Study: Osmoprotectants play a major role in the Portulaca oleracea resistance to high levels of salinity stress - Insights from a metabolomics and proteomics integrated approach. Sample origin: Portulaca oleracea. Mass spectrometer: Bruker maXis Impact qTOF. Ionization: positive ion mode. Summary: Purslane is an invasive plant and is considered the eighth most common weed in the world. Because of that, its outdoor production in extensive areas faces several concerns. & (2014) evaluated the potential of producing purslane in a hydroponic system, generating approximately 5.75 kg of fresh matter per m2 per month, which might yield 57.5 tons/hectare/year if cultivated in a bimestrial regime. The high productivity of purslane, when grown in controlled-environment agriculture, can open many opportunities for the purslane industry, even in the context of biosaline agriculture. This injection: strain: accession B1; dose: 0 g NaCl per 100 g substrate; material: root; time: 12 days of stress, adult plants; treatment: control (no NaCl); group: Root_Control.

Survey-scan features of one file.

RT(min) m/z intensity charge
5.02 868.7 1.8e3 1
5.02 339.3 1.1e3 -
5.02 913.7 8.4e2 -
5.03 301.1 1.6e3 -
5.03 800.6 1.1e3 -
5.03 435.4 1.0e3 -
5.03 681.2 8.8e2 -
5.04 437.3 1.4e3 -
5.04 396.4 1.1e3 -
5.04 308.2 1.0e3 -
5.04 422.3 9.9e2 -
5.04 423.4 9.4e2 -
5.04 315.2 8.6e2 -
5.05 395.4 2.3e3 -
5.05 461.4 1.2e3 -
5.05 1012.7 1.0e3 1
5.05 836.6 9.8e2 -
5.05 662.1 9.8e2 -
5.05 571.4 9.2e2 -
5.05 424.4 9.0e2 -
5.05 882.6 1.9e3 -
5.05 301.1 1.6e3 -
5.05 324.2 9.6e2 -
5.05 719.9 8.9e2 1
5.06 764.9 9.0e2 -
5.07 437.3 1.6e3 -
5.07 758.9 1.3e3 -
5.07 817.3 1.2e3 -
5.07 778.6 1.0e3 -
5.07 700.5 8.5e2 -
5.08 294.9 2.2e3 -
5.08 451.3 1.3e3 -
5.08 401.4 9.7e2 -
5.09 344.2 1.4e3 -
5.09 359.3 9.0e2 -
5.09 378.9 8.7e2 -
5.10 883.6 1.5e3 -
5.10 875.0 1.0e3 -
5.10 781.1 1.2e3 -
5.10 780.6 1.1e3 -
5.11 681.5 1.2e3 1
5.11 720.5 9.3e2 -
5.11 407.3 8.2e2 -
5.12 409.4 2.2e3 -
5.12 451.4 1.5e3 -
5.12 362.9 1.2e3 -
5.12 372.3 1.1e3 -
5.12 432.3 8.5e2 -
5.13 925.7 1.3e3 1
5.13 797.9 1.0e3 -
5.13 816.6 9.8e2 -
5.14 868.7 1.1e3 -
5.14 431.2 9.6e2 -
5.14 809.6 9.6e2 -
5.14 843.7 8.4e2 -
5.14 290.2 8.3e2 -
5.15 301.1 1.4e3 -
5.15 720.2 1.3e3 -
5.15 839.1 9.6e2 -
5.15 486.3 8.7e2 -
5.15 327.2 1.7e3 -
5.15 469.5 1.6e3 -
5.16 371.3 2.5e3 -
5.16 788.6 1.8e3 1
5.17 856.0 1.0e3 -
5.17 896.7 8.4e2 -
5.18 816.9 1.8e3 -
5.18 868.1 1.0e3 -
5.19 289.2 2.4e3 -
5.19 371.3 2.3e3 -
5.20 362.9 1.3e3 -
5.20 838.6 1.2e3 -
5.20 1071.8 8.3e2 -
5.20 301.1 2.0e3 -
5.20 327.2 1.8e3 -
5.20 505.4 1.3e3 -
5.20 896.6 1.1e3 -
5.22 836.6 9.0e2 -
5.23 541.4 2.1e3 -
5.23 362.9 1.1e3 -
5.24 778.2 1.6e3 -
5.25 410.4 1.3e3 -
5.25 444.4 1.1e3 -
5.25 511.4 2.5e3 1
5.26 307.2 2.5e3 -
5.26 617.5 1.8e3 -
5.26 512.4 1.3e3 -
5.26 894.3 1.2e3 -
5.26 612.5 1.0e3 -
5.26 482.4 1.0e3 -
5.28 313.3 2.1e3 -
5.28 810.1 1.1e3 -
5.28 542.4 9.1e2 -
5.28 509.8 8.8e2 -
5.28 1041.7 8.7e2 -
5.28 553.4 8.2e2 -
5.29 540.4 1.4e3 -
5.30 555.4 1.3e3 -
5.30 362.9 1.3e3 -
5.30 642.8 9.6e2 -
5.30 984.2 8.5e2 -
5.30 430.9 1.0e3 -
5.31 593.5 1.1e3 -
5.32 634.5 9.1e2 -
5.32 758.2 8.9e2 -
5.32 314.3 8.6e2 -
5.33 409.4 1.4e3 -
5.33 1013.2 8.2e2 -
5.34 313.3 2.4e3 -
5.34 575.5 1.7e3 1
5.34 353.3 9.3e2 -
5.35 633.5 2.1e3 -
5.35 337.3 2.0e3 -
5.35 307.2 2.3e3 -
5.35 766.6 9.7e2 -
5.35 299.9 8.9e2 -
5.36 301.1 1.6e3 -
5.36 777.9 1.3e3 -
5.36 809.6 8.7e2 -
5.37 362.9 9.4e2 -
5.37 700.5 8.9e2 -
5.37 495.8 8.8e2 -
5.38 868.1 1.2e3 -
5.38 339.3 9.8e2 -
5.38 701.2 9.4e2 -
5.39 781.1 9.6e2 -
5.39 681.2 8.3e2 -
5.39 458.3 8.3e2 -
5.40 983.7 9.1e2 -
5.40 739.2 9.1e2 -
5.40 778.9 8.2e2 -
5.40 816.6 1.2e3 -
5.40 797.9 8.9e2 -
5.40 838.6 8.4e2 -
5.41 327.1 1.8e3 -
5.41 855.3 9.0e2 -
5.41 623.0 8.7e2 -
5.42 855.6 1.3e3 -
5.42 339.3 9.8e2 -
5.43 307.2 2.2e3 -
5.43 293.2 1.8e3 -
5.43 913.7 1.3e3 -
5.43 360.3 1.1e3 -
5.43 952.7 9.7e2 -
5.43 722.5 9.4e2 -
5.44 719.9 1.2e3 -
5.44 664.5 1.2e3 -
5.44 952.4 8.8e2 -
5.44 852.6 8.2e2 -
5.45 306.1 2.0e3 -
5.45 438.4 1.2e3 -
5.45 766.7 8.9e2 -
5.45 453.3 8.6e2 -
5.45 1522.0 8.4e2 -
5.45 307.2 2.3e3 -
5.45 955.7 8.4e2 -
5.46 700.6 2.1e3 1
5.46 836.3 1.2e3 -
5.46 372.3 1.1e3 -
5.46 723.6 1.1e3 -
5.46 354.3 1.0e3 -
5.46 308.2 9.5e2 -
5.46 406.3 8.5e2 -
5.47 301.1 1.9e3 -
5.47 758.6 1.0e3 -
5.47 433.3 9.8e2 -
5.47 1041.7 9.8e2 -
5.48 636.6 1.5e3 -
5.48 437.4 1.5e3 -
5.48 377.3 1.2e3 -
5.49 430.9 1.1e3 -
5.49 894.6 9.6e2 -
5.49 810.1 9.4e2 -
5.50 739.2 1.2e3 -
5.50 339.3 1.1e3 -
5.50 955.2 1.0e3 -
5.50 327.2 1.6e3 -
5.50 549.4 1.2e3 -
5.50 1013.2 9.1e2 -
5.50 642.5 9.0e2 -
5.50 751.5 8.9e2 -
5.51 570.4 2.4e3 -
5.51 359.3 1.0e3 -
5.51 720.5 9.4e2 -
5.51 662.1 8.4e2 -
5.53 657.5 1.6e3 -
5.53 739.5 1.4e3 -
5.53 739.9 1.1e3 -
5.53 430.9 1.1e3 -
5.53 874.9 1.0e3 -
5.53 637.5 8.3e2 -
5.54 641.5 1.6e3 -
5.54 868.7 1.2e3 -
5.54 700.8 1.1e3 -
5.54 378.9 9.4e2 -
5.54 925.7 8.6e2 -
5.54 363.3 8.5e2 -
5.55 722.6 1.9e3 -
5.55 451.3 1.9e3 -
5.55 436.4 1.1e3 -
5.55 339.3 1.0e3 -
5.55 718.7 8.3e2 -
5.55 700.6 1.6e3 -
5.55 509.8 8.1e2 -
5.57 435.4 2.2e3 -
5.57 723.6 1.1e3 -
5.58 331.9 8.9e2 -
5.58 299.9 8.8e2 -
5.58 483.5 8.8e2 -
5.58 971.7 8.7e2 -
5.60 327.2 1.6e3 -
5.60 512.4 8.4e2 -
5.60 913.7 8.2e2 -
5.60 301.1 1.7e3 -
5.60 423.4 1.2e3 -
5.60 868.7 1.2e3 1
5.60 430.9 1.0e3 -
5.60 846.7 9.0e2 -
5.60 642.8 8.3e2 -
5.60 972.0 8.2e2 -
5.61 984.2 9.6e2 -
5.61 452.4 8.9e2 -
5.62 307.2 2.0e3 -
5.62 858.7 1.3e3 1
5.62 797.2 9.2e2 -
5.62 720.5 8.9e2 -
5.62 604.8 8.7e2 -
5.62 550.6 8.3e2 -
5.63 880.7 1.4e3 1
5.63 483.5 1.2e3 -
5.63 855.9 1.0e3 -
5.63 719.9 9.8e2 -
5.63 662.5 9.1e2 -
5.64 362.9 1.7e3 -
5.64 814.6 1.0e3 -
5.64 914.0 1.0e3 -
5.65 933.3 8.2e2 -
5.65 453.8 1.7e3 -
5.65 441.4 1.6e3 -
5.65 471.9 1.2e3 -
5.65 1522.0 1.1e3 -
5.65 684.2 1.1e3 -
5.65 490.9 1.0e3 -
5.65 778.6 9.9e2 -
5.65 499.8 8.9e2 -
5.66 379.0 1.3e3 -
5.66 817.3 1.2e3 -
5.67 473.8 1.3e3 -
5.69 495.8 1.1e3 -
5.69 839.1 1.1e3 -
5.70 307.2 2.3e3 -
5.70 489.8 1.9e3 -
5.70 523.9 1.3e3 -
5.70 351.0 1.0e3 -
5.70 377.3 9.8e2 -
5.70 531.9 8.3e2 -
5.71 486.3 9.4e2 -
5.72 362.9 1.5e3 -
5.72 875.0 1.2e3 -
5.73 388.3 1.2e3 -
5.73 780.6 1.2e3 -
5.73 363.3 8.9e2 -
5.73 359.3 8.4e2 -
5.74 329.2 2.2e3 -
5.74 307.2 2.1e3 -
5.74 315.2 1.1e3 -
5.74 1042.2 9.8e2 -
5.74 816.9 8.5e2 -
5.74 430.9 8.2e2 -
5.75 836.6 1.5e3 -
5.75 299.2 9.1e2 -
5.75 868.1 1.2e3 -
5.75 436.3 1.2e3 -
5.75 913.7 9.9e2 -
5.76 867.6 9.3e2 -
5.76 1012.7 8.5e2 -
5.78 777.9 9.6e2 -
5.79 511.5 9.2e2 -
5.79 495.8 8.6e2 -
5.80 307.2 2.2e3 -
5.80 425.4 2.1e3 -
5.80 926.2 1.3e3 -
5.80 1100.3 9.9e2 -
5.80 875.6 8.7e2 -
5.80 299.9 8.7e2 -
5.81 570.5 9.1e2 -
5.81 722.5 8.2e2 -
5.81 758.2 8.2e2 -
5.82 308.2 1.1e3 -
5.83 310.9 2.0e3 -
5.83 751.5 9.7e2 -
5.83 550.7 9.5e2 -
5.84 797.9 1.2e3 -
5.85 835.9 1.2e3 -
5.85 1041.7 8.7e2 -
5.85 301.1 1.5e3 -
5.85 893.5 1.2e3 -
5.85 892.5 1.2e3 -
5.85 372.3 1.0e3 -
5.85 914.0 9.2e2 -
5.85 684.2 9.1e2 -
5.86 867.6 1.0e3 -
5.86 720.2 9.4e2 -
5.86 894.0 9.0e2 -
5.87 360.3 9.9e2 -
5.88 327.2 1.6e3 -
5.90 362.9 1.5e3 -
5.90 629.5 1.2e3 -
5.90 662.1 9.0e2 -
5.90 933.3 8.7e2 -
5.90 371.2 2.4e3 -
5.90 719.9 1.4e3 -
5.90 955.2 1.0e3 -
5.90 971.7 9.1e2 -
5.91 809.6 9.8e2 -
5.91 315.2 9.4e2 -
5.92 301.1 1.6e3 -
5.92 430.9 9.6e2 -
5.92 490.9 8.4e2 -
5.93 354.3 1.0e3 -
5.94 758.6 1.3e3 -
5.94 660.7 8.2e2 -
5.95 371.3 2.2e3 -
5.95 913.3 8.5e2 -
5.96 362.9 1.4e3 -
5.96 430.9 1.1e3 -
5.96 868.1 9.5e2 -
5.96 739.2 9.4e2 -
5.96 781.1 8.7e2 -
5.98 345.1 1.2e3 -
5.98 896.6 1.1e3 -
5.98 875.3 9.3e2 -
5.98 856.0 9.3e2 -
5.99 816.9 1.2e3 -
6.00 339.3 1.3e3 -
6.00 483.4 1.4e3 -
6.00 362.9 1.2e3 -
6.00 484.4 8.4e2 -
6.01 371.3 2.5e3 -
6.01 301.1 2.1e3 -
6.01 914.0 1.1e3 -
6.01 984.2 8.9e2 -
6.01 1012.7 8.2e2 -
6.02 759.6 8.2e2 -
6.03 297.2 9.8e2 -
6.04 483.4 1.7e3 -
6.04 607.5 1.3e3 -
6.04 867.6 8.3e2 -
6.05 817.3 1.0e3 -
6.05 855.3 9.6e2 -
6.05 468.4 8.6e2 -
6.06 371.3 2.4e3 -
6.06 797.2 1.1e3 -
6.06 872.6 9.1e2 -
6.07 297.9 2.0e3 -
6.07 719.9 1.1e3 -
6.07 752.0 8.2e2 -
6.07 550.6 8.2e2 -
6.09 293.2 1.1e3 -
6.09 705.6 8.6e2 -
6.10 791.6 1.3e3 -
6.10 850.7 1.2e3 -
6.10 601.5 1.0e3 -
6.10 838.6 8.7e2 -
6.10 868.6 9.2e2 -
6.11 897.1 1.1e3 -
6.11 983.7 9.4e2 1
6.12 704.6 1.3e3 -
6.12 324.1 9.3e2 -
6.13 471.8 2.6e3 -
6.13 453.8 2.3e3 -
6.13 489.8 1.9e3 -
6.13 1522.0 1.7e3 -
6.13 495.8 1.4e3 -
6.13 339.3 8.2e2 -
6.14 362.9 2.3e3 -
6.14 327.2 1.8e3 -
6.14 413.4 1.7e3 -
6.14 791.6 1.2e3 -
6.14 700.5 8.3e2 -
6.15 873.7 8.2e2 -
6.15 612.6 1.2e3 -
6.15 720.6 9.3e2 -
6.16 758.2 9.3e2 -
6.16 839.1 9.0e2 -
6.16 435.4 8.4e2 -
6.17 704.6 1.3e3 -
6.17 431.2 1.2e3 -
6.18 307.1 2.0e3 -
6.18 429.4 1.5e3 -
6.18 682.6 1.3e3 -
6.18 509.8 8.7e2 -
6.18 952.7 8.2e2 -
6.18 792.6 8.2e2 -
6.19 354.3 1.4e3 -
6.20 293.2 1.4e3 -
6.20 430.9 1.3e3 -
6.20 778.6 9.6e2 -
6.20 339.3 9.4e2 -
6.20 438.4 9.1e2 -
